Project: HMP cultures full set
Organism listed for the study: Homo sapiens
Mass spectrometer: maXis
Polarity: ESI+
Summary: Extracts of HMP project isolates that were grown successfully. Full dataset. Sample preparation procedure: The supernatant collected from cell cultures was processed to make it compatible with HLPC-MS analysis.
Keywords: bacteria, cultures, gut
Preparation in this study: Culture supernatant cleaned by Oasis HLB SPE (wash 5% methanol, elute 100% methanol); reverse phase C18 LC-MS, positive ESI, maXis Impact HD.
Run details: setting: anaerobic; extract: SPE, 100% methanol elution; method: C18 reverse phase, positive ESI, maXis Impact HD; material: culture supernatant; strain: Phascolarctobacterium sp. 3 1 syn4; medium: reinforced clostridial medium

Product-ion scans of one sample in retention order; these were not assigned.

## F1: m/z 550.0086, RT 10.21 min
90.9497 19
95.0108 14
115.9591 47
133.9696 100
149.0111 12
151.9828 27
183.9553 12
184.9639 13
244.9252 17
247.9367 18
248.9172 11
319.9322 16
384.4724 11
424.9943 14
453.9650 19
470.9730 21
471.9887 13
493.3249 12
526.9987 66
536.9990 14
537.4922 16
538.4963 11

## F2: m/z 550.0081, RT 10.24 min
74.9387 18
113.9607 21
115.9597 80
117.0041 14
133.9725 100
151.9803 32
185.9521 21
202.9660 17
224.8582 14
245.9400 26
246.9139 25
247.9342 47
277.7907 16
302.8840 15
321.9184 23
323.8969 14
342.9257 16
452.6541 15
508.2815 14
517.7091 15
526.9900 69
527.5035 20

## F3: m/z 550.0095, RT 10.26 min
113.9591 18
115.9602 100
117.9559 18
133.9710 58
149.9520 13
151.9894 21
152.9840 15
160.9755 15
185.9501 24
210.9230 14
211.9447 15
247.9286 18
270.7729 14
321.9154 12
328.8547 12
481.9976 24
483.9670 13
492.4988 13
510.5180 14
526.9902 89
536.9963 16
545.9556 14

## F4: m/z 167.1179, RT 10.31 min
82.9573 13
84.9587 100
86.9570 9
98.0590 10
102.9698 18
113.9613 14
125.0047 10
125.9880 27
126.9703 19
139.1253 69
140.9746 10
141.0992 14
143.9920 15
151.0549 12
152.9505 6
162.0085 9
167.1195 77

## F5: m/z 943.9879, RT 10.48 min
274.9625 11
316.7690 9
328.7496 11
334.8710 9
413.6698 17
423.6501 10
452.9289 11
485.1986 14
494.4950 10
520.2324 11
524.5819 10
608.2485 11
620.7857 14
629.7253 22
633.8193 10
673.8351 10
686.6527 9
689.9374 10
772.3404 14
813.1590 9
839.4996 9
943.9922 100

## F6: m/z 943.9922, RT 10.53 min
183.9935 9
270.9561 9
372.8880 13
412.2926 10
427.7295 12
442.6729 12
462.1723 14
465.1189 11
515.2971 9
516.2582 12
523.6952 15
549.7261 10
558.2083 10
600.8817 11
653.8154 10
701.6976 11
708.7266 10
718.3588 14
722.1304 12
732.6946 11
803.1358 12
943.9889 100

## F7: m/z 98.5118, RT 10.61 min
80.0119 16
87.0038 84
88.0054 9
96.0091 100

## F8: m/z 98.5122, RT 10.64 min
87.0020 67
87.8745 4
95.0078 9
96.0087 100

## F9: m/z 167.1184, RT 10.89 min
84.9587 43
98.0595 7
116.9710 6
125.9560 6
125.9769 6
126.9629 7
139.1220 69
140.1236 9
143.9367 6
143.9975 7
149.1094 11
157.0011 6
162.0035 5
167.1189 100

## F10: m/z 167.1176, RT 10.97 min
84.9591 54
85.0522 7
98.0428 11
102.9717 14
108.0391 13
116.0747 18
116.9642 13
120.0670 12
126.9896 10
131.0031 9
138.0820 15
138.9960 15
139.0766 12
139.1245 100
142.9653 6
143.9984 20
151.0985 11
167.1190 70

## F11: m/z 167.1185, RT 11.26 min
84.9578 39
86.0946 3
108.0383 5
112.0757 7
113.0263 6
121.0741 5
123.0817 7
125.0815 5
125.9873 10
128.9509 6
139.0853 4
139.1248 66
140.9513 7
143.9786 4
144.0000 10
149.0239 6
149.1078 10
150.0903 5
151.0942 4
154.0677 5
156.0366 7
167.1195 100

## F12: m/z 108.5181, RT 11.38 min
87.0060 67
90.9485 23
95.0084 23
96.0087 100
105.0143 38
